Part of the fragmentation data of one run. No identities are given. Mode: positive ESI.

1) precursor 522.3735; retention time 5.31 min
mass: [184.053, 419.307, 420.310, 433.286, 435.302, 436.306, 437.308, 522.373]
abundance: [10, 18, 5, 7, 100, 28, 4, 21]

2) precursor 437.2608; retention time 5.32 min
mass: [81.038, 83.053, 93.039, 95.055, 97.071, 98.954, 107.057, 109.072, 121.075, 135.091, 149.109, 154.987, 173.000, 247.226, 265.239, 337.263, 339.279, 340.282]
abundance: [6, 5, 5, 14, 6, 37, 5, 10, 12, 13, 8, 72, 12, 8, 15, 14, 100, 23]

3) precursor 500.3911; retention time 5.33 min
mass: [144.077, 236.133, 237.136, 482.380, 498.375, 500.391]
abundance: [4, 100, 11, 8, 14, 32]

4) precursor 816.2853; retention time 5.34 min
mass: [91.023, 291.052, 309.064, 310.067, 321.065, 399.116, 400.118, 427.112, 563.168, 816.284]
abundance: [9, 13, 100, 19, 6, 22, 6, 3, 4, 4]

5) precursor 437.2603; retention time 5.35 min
mass: [81.038, 83.054, 93.039, 95.055, 97.071, 98.955, 107.056, 109.073, 121.074, 123.090, 135.092, 149.109, 154.987, 172.999, 247.226, 265.238, 339.279, 340.282]
abundance: [7, 7, 5, 13, 8, 44, 5, 9, 12, 4, 14, 8, 83, 11, 11, 18, 100, 24]

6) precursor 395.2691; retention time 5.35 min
mass: [107.055, 157.079, 171.095, 183.095, 205.142, 223.128, 267.158, 279.219, 319.215, 335.176, 353.189, 375.297, 377.307, 378.320, 393.259, 393.292, 393.336, 395.268]
abundance: [5, 5, 5, 3, 4, 4, 4, 3, 4, 8, 19, 6, 3, 3, 4, 4, 6, 100]

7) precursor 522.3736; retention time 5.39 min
mass: [419.306, 420.310, 435.302, 436.306, 437.309, 522.373]
abundance: [15, 5, 100, 28, 4, 22]

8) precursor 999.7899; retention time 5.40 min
mass: [435.299, 482.379, 500.391, 501.395, 502.400, 522.374, 523.376]
abundance: [4, 6, 100, 29, 6, 24, 8]

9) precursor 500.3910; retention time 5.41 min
mass: [144.078, 236.133, 237.136, 482.380, 483.383, 498.375, 500.391]
abundance: [5, 100, 12, 16, 5, 5, 74]

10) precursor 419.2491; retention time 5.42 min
mass: [81.038, 88.080, 90.024, 95.055, 98.954, 105.041, 107.057, 109.071, 111.052, 121.074, 135.092, 154.987, 247.230, 265.237, 351.241, 352.244, 353.185, 353.253]
abundance: [9, 7, 24, 16, 47, 10, 7, 8, 6, 15, 12, 100, 6, 8, 37, 8, 6, 8]

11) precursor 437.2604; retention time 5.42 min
mass: [81.038, 95.056, 97.071, 98.954, 107.057, 109.072, 121.074, 123.090, 135.091, 149.108, 154.987, 173.000, 183.093, 247.228, 265.237, 337.263, 339.279, 340.282]
abundance: [10, 21, 10, 62, 9, 9, 15, 9, 14, 10, 91, 12, 27, 10, 13, 26, 100, 27]

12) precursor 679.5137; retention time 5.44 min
mass: [349.225, 351.241, 352.245, 353.254]
abundance: [3, 100, 22, 11]

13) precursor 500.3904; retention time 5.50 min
mass: [144.077, 236.133, 237.137, 480.365, 482.380, 498.375, 500.391]
abundance: [5, 100, 12, 7, 9, 41, 50]

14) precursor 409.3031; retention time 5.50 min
mass: [133.076, 145.077, 157.077, 159.095, 171.095, 183.095, 195.097, 197.114, 209.115, 211.129, 223.129, 237.147, 239.163, 267.160, 363.294, 391.292, 407.356, 409.304]
abundance: [52, 82, 100, 69, 59, 70, 53, 63, 57, 54, 55, 75, 61, 53, 54, 87, 56, 99]

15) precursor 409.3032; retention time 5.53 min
mass: [95.056, 119.058, 124.035, 153.078, 154.082, 157.077, 175.093, 197.113, 199.130, 221.112, 223.131, 237.151, 239.161, 247.132, 249.149, 363.292, 391.289, 407.356]
abundance: [11, 9, 21, 96, 13, 20, 9, 13, 12, 14, 11, 11, 11, 10, 13, 12, 21, 100]

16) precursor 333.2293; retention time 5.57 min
mass: [81.038, 95.056, 96.061, 107.057, 109.073, 119.057, 121.074, 136.095, 147.053, 151.017, 157.079, 164.125, 173.109, 189.104, 200.132, 263.219, 318.180, 333.230]
abundance: [5, 8, 7, 9, 14, 7, 13, 13, 6, 7, 7, 5, 6, 5, 5, 5, 5, 100]

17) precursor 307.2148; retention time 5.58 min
mass: [81.038, 95.019, 95.055, 105.041, 109.036, 110.040, 119.058, 121.037, 123.053, 145.077, 147.093, 149.072, 163.089, 165.105, 173.111, 251.149, 289.203, 307.214]
abundance: [6, 7, 8, 6, 100, 8, 6, 6, 8, 7, 6, 6, 6, 9, 6, 36, 13, 24]

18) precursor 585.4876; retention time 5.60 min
mass: [81.038, 107.057, 109.073, 119.058, 133.076, 135.090, 145.077, 149.108, 159.094, 161.110, 173.110, 175.128, 187.128, 189.144, 201.144, 331.253, 553.461, 585.487]
abundance: [13, 10, 9, 16, 13, 11, 9, 11, 9, 13, 10, 17, 11, 11, 9, 12, 15, 100]

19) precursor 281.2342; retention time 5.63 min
mass: [67.020, 79.021, 81.038, 83.053, 93.039, 95.055, 97.071, 105.041, 107.057, 109.073, 119.058, 121.075, 123.091, 133.075, 137.107, 147.092, 161.110, 245.211]
abundance: [15, 13, 64, 17, 18, 100, 14, 13, 13, 64, 20, 15, 18, 26, 14, 20, 16, 12]

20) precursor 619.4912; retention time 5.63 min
mass: [321.229, 322.232]
abundance: [100, 20]

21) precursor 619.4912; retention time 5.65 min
mass: [321.229, 322.233, 540.004]
abundance: [100, 21, 5]

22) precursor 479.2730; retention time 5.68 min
mass: [119.057, 184.053, 186.087, 229.067, 325.202, 337.263, 338.268, 340.179, 353.200, 371.211, 372.217, 445.264, 461.200, 463.208, 463.277, 477.261, 477.300, 479.272]
abundance: [5, 7, 6, 8, 9, 6, 6, 5, 12, 54, 13, 13, 8, 6, 14, 9, 21, 100]

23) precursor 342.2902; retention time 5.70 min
mass: [79.021, 81.037, 86.029, 87.012, 87.030, 88.016, 95.055, 104.041, 109.074, 280.255, 298.261, 340.277]
abundance: [3, 6, 100, 20, 4, 4, 9, 38, 4, 4, 3, 5]

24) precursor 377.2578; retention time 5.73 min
mass: [157.077, 195.097, 197.113, 208.108, 209.113, 221.116, 222.121, 223.131, 234.123, 235.131, 236.140, 249.148, 250.155, 251.162, 357.230, 375.243, 375.293, 377.257]
abundance: [18, 8, 6, 6, 19, 9, 6, 15, 8, 28, 8, 26, 25, 21, 7, 9, 43, 100]

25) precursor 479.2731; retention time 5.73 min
mass: [224.034, 229.066, 325.202, 326.207, 353.199, 354.204, 371.211, 372.214, 479.272]
abundance: [2, 4, 14, 3, 14, 4, 47, 14, 100]

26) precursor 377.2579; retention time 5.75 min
mass: [81.040, 93.038, 95.055, 105.040, 107.056, 109.073, 123.066, 130.976, 196.103, 249.149, 250.159, 319.184, 320.187, 329.258, 337.194, 338.199, 356.207, 377.258]
abundance: [3, 2, 3, 2, 4, 2, 6, 5, 2, 2, 2, 7, 4, 2, 13, 7, 2, 100]

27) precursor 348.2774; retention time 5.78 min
mass: [93.038, 107.055, 125.045, 148.988, 229.055, 307.210, 315.264, 333.282, 348.277]
abundance: [4, 3, 7, 2, 2, 4, 4, 6, 100]

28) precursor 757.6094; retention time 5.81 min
mass: [184.052, 390.290, 391.293, 392.297, 498.375, 575.500]
abundance: [6, 100, 25, 3, 5, 3]

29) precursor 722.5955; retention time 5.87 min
mass: [236.134, 237.137, 442.348, 443.350, 460.358, 461.361, 480.363, 481.370, 498.375, 499.380, 599.498, 621.491, 622.490, 632.494, 719.505, 719.559, 720.509, 722.595]
abundance: [11, 1, 6, 2, 33, 8, 5, 2, 14, 4, 2, 3, 2, 4, 5, 3, 3, 100]

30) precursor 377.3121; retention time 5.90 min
mass: [157.077, 158.081, 159.094, 195.098, 197.113, 207.098, 208.106, 209.113, 223.130, 235.133, 249.150, 250.155, 251.162, 252.170, 311.178, 329.186, 375.298, 377.313]
abundance: [100, 22, 45, 17, 14, 14, 15, 32, 33, 47, 54, 57, 39, 17, 52, 18, 69, 51]

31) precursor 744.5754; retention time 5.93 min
mass: [184.053, 185.057, 263.223, 337.264, 402.290, 415.276, 599.504, 600.506, 601.510, 603.535, 604.538, 657.507, 658.510, 659.513, 670.540, 671.545, 741.452, 744.576]
abundance: [100, 7, 5, 3, 10, 4, 5, 34, 13, 22, 12, 84, 37, 9, 16, 6, 4, 54]

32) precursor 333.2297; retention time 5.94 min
mass: [67.019, 71.052, 79.021, 81.037, 83.053, 85.070, 95.055, 97.070, 109.073, 110.076, 123.090, 175.090, 203.088, 239.219, 257.235, 313.261, 331.204, 333.229]
abundance: [2, 5, 2, 3, 3, 7, 16, 4, 6, 2, 5, 2, 2, 5, 3, 3, 2, 100]

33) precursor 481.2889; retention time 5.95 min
mass: [105.042, 142.923, 184.056, 229.115, 340.253, 355.215, 356.220, 357.224, 371.212, 461.202, 463.214, 463.311, 478.307, 478.349, 478.401, 479.206, 479.306, 481.289]
abundance: [3, 2, 2, 3, 2, 37, 12, 2, 2, 7, 2, 3, 2, 2, 3, 2, 14, 100]

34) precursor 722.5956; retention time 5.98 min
mass: [236.133, 237.135, 442.348, 460.358, 461.361, 462.369, 480.364, 498.375, 499.380, 599.503, 621.484, 632.497, 645.532, 719.467, 719.510, 719.563, 720.562, 722.596]
abundance: [11, 2, 7, 34, 8, 2, 5, 13, 4, 2, 2, 7, 2, 2, 2, 5, 2, 100]

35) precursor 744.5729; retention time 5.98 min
mass: [184.053, 185.057, 379.274, 415.275, 465.293, 600.507, 601.511, 603.535, 604.538, 657.508, 658.511, 659.516, 670.541, 671.543, 744.576]
abundance: [56, 3, 3, 4, 5, 16, 5, 12, 6, 100, 49, 11, 17, 8, 67]

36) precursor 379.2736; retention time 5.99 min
mass: [95.054, 105.042, 123.065, 157.076, 158.080, 159.093, 172.100, 195.079, 232.058, 319.177, 332.287, 337.196, 338.191, 355.203, 376.314, 377.261, 377.308, 379.274]
abundance: [5, 6, 4, 22, 6, 8, 3, 4, 3, 5, 6, 6, 4, 5, 5, 11, 8, 100]

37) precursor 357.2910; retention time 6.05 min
mass: [79.022, 81.038, 83.054, 93.039, 95.056, 97.035, 97.071, 107.057, 109.073, 121.075, 123.089, 135.091, 139.088, 149.108, 163.126, 247.226, 265.238, 339.281]
abundance: [19, 43, 34, 39, 71, 15, 33, 45, 52, 100, 18, 97, 15, 51, 19, 62, 63, 36]

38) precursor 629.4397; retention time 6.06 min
mass: [120.055, 236.136, 317.199, 318.202, 335.209, 336.214, 337.217, 351.217, 379.276, 390.240, 627.411, 629.436]
abundance: [3, 3, 28, 4, 100, 20, 8, 5, 3, 4, 6, 16]

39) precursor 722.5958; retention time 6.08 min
mass: [120.939, 144.078, 236.133, 237.135, 442.348, 443.347, 460.359, 461.362, 462.364, 480.362, 498.376, 499.379, 600.507, 621.487, 622.484, 632.495, 719.564, 722.596]
abundance: [2, 2, 11, 1, 4, 1, 34, 10, 1, 3, 13, 4, 1, 2, 1, 4, 2, 100]

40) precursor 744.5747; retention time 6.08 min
mass: [184.053, 185.056, 379.273, 415.272, 599.502, 600.506, 601.512, 603.535, 604.537, 657.509, 658.510, 659.515, 670.539, 671.539, 741.445, 744.577]
abundance: [61, 3, 3, 4, 3, 18, 5, 23, 11, 100, 39, 10, 17, 8, 4, 62]

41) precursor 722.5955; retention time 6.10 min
mass: [144.078, 236.133, 237.136, 442.348, 443.351, 460.358, 461.362, 462.367, 480.363, 481.368, 498.375, 499.379, 599.506, 621.487, 622.490, 632.494, 719.569, 722.596]
abundance: [2, 14, 2, 6, 2, 37, 11, 2, 4, 2, 14, 5, 2, 2, 2, 4, 2, 100]

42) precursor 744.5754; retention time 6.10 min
mass: [184.053, 185.057, 415.274, 600.505, 601.511, 603.534, 604.536, 657.508, 658.511, 659.513, 670.539, 671.540, 744.576]
abundance: [50, 4, 3, 13, 5, 16, 8, 100, 48, 8, 19, 9, 67]

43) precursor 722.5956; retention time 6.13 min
mass: [144.078, 162.090, 236.133, 237.138, 442.346, 443.351, 460.359, 461.361, 462.365, 480.364, 481.369, 498.375, 499.378, 599.505, 621.488, 632.492, 719.567, 722.595]
abundance: [2, 1, 16, 2, 6, 2, 41, 11, 2, 5, 2, 15, 4, 1, 2, 3, 2, 100]

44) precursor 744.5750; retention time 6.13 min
mass: [184.053, 185.056, 265.237, 415.278, 600.507, 601.513, 603.534, 604.535, 605.540, 657.508, 658.511, 659.515, 670.539, 671.545, 741.446, 744.577]
abundance: [49, 4, 4, 4, 16, 6, 25, 11, 3, 100, 43, 11, 15, 6, 3, 65]

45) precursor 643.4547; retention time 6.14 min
mass: [317.197, 331.214, 332.216, 335.209, 336.212, 337.216, 643.447]
abundance: [17, 34, 9, 100, 22, 3, 3]

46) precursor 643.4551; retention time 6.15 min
mass: [317.197, 318.201, 331.213, 332.217, 335.209, 336.212]
abundance: [19, 4, 35, 8, 100, 21]

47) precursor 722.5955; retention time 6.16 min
mass: [104.078, 144.078, 236.133, 237.137, 442.346, 443.350, 460.358, 461.362, 462.364, 480.367, 481.368, 498.375, 499.379, 599.502, 621.486, 622.486, 632.498, 722.595]
abundance: [1, 2, 12, 2, 5, 2, 36, 10, 2, 4, 1, 15, 5, 2, 2, 1, 1, 100]

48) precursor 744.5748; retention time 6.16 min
mass: [184.053, 185.057, 379.274, 415.276, 600.506, 601.515, 603.535, 604.539, 605.541, 657.508, 658.512, 659.514, 670.540, 671.543, 741.446, 744.577]
abundance: [65, 3, 3, 4, 14, 6, 32, 13, 4, 100, 44, 10, 17, 7, 4, 62]

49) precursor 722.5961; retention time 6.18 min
mass: [144.077, 236.133, 237.136, 442.349, 443.348, 460.359, 461.361, 462.365, 480.366, 481.367, 498.376, 499.378, 621.484, 622.488, 722.596]
abundance: [2, 14, 2, 5, 2, 37, 11, 2, 5, 2, 16, 5, 2, 1, 100]

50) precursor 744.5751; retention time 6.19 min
mass: [184.053, 415.274, 600.507, 601.513, 603.534, 604.536, 657.508, 658.512, 659.515, 670.539, 671.541, 741.448, 744.577]
abundance: [40, 4, 13, 4, 25, 11, 100, 47, 11, 14, 8, 3, 66]

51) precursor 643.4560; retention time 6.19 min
mass: [184.056, 317.198, 322.181, 331.215, 332.212, 333.198, 333.223, 335.208, 336.212, 337.218, 347.211, 349.224, 640.398, 641.372, 641.437, 643.453]
abundance: [3, 22, 3, 40, 6, 4, 3, 100, 21, 3, 5, 3, 5, 4, 5, 13]

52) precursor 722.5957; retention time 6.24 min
mass: [144.077, 236.133, 237.136, 442.347, 443.352, 460.359, 461.362, 462.366, 480.365, 481.368, 498.376, 499.379, 722.595]
abundance: [2, 11, 2, 5, 1, 35, 10, 2, 4, 1, 14, 4, 100]

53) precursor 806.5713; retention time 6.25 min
mass: [86.065, 146.958, 164.970, 184.052, 207.979, 599.500, 601.519, 602.521, 621.487, 622.488, 623.500, 624.506, 625.513, 745.478, 747.495, 748.501, 804.555, 806.569]
abundance: [11, 100, 5, 87, 11, 8, 24, 8, 14, 6, 61, 20, 7, 11, 37, 19, 14, 53]

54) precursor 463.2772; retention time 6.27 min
mass: [105.041, 355.215, 356.220, 357.219, 373.223, 463.276]
abundance: [1, 34, 7, 1, 1, 100]

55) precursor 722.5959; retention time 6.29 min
mass: [144.078, 236.133, 237.137, 442.348, 443.350, 460.358, 461.362, 462.362, 480.365, 481.370, 498.376, 499.379, 722.595]
abundance: [2, 14, 2, 6, 2, 40, 11, 2, 5, 2, 16, 5, 100]

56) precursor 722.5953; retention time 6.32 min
mass: [144.078, 236.133, 237.136, 442.348, 443.351, 460.359, 461.362, 462.365, 480.364, 481.368, 498.375, 499.378, 722.595]
abundance: [2, 12, 1, 6, 2, 36, 11, 2, 4, 1, 14, 4, 100]

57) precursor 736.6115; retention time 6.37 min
mass: [184.053, 185.056, 236.133, 237.139, 381.289, 456.363, 474.375, 475.376, 476.383, 480.364, 498.376, 499.376, 597.491, 599.504, 600.504, 646.512, 733.577, 736.611]
abundance: [10, 2, 11, 2, 13, 6, 34, 10, 2, 3, 14, 3, 2, 11, 3, 3, 3, 100]

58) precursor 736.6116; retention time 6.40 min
mass: [144.078, 184.053, 185.056, 236.133, 456.366, 474.376, 475.377, 476.379, 480.365, 498.376, 499.379, 500.390, 599.503, 600.507, 646.514, 733.581, 734.584, 736.611]
abundance: [2, 17, 3, 14, 6, 37, 11, 2, 4, 14, 4, 1, 10, 3, 2, 2, 2, 100]

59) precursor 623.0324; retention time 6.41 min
mass: [289.932, 329.948, 331.941, 333.941, 351.951, 353.945, 393.964, 413.970, 415.965, 455.982, 475.989, 477.985, 478.984, 540.004, 541.007, 558.014, 559.023, 623.032]
abundance: [5, 5, 7, 4, 7, 5, 17, 9, 8, 14, 17, 27, 5, 72, 9, 26, 4, 100]

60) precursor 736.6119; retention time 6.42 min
mass: [144.076, 184.053, 185.056, 236.133, 456.363, 457.366, 474.375, 475.379, 480.364, 498.376, 499.379, 597.483, 599.503, 600.505, 646.516, 733.577, 734.585, 736.611]
abundance: [2, 16, 3, 14, 4, 2, 39, 11, 5, 15, 4, 2, 9, 3, 2, 3, 2, 100]

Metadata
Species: Amanita silvicola
Acquired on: impact HD
Study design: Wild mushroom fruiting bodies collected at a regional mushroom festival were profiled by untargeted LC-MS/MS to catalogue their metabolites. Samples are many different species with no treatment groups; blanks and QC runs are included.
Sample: material: mushroom fruiting body tissue; extract: methanol; setting: wild collected, mushroom festival, rural
Study: Mount Pisgah Mushrooms 2019 Samples
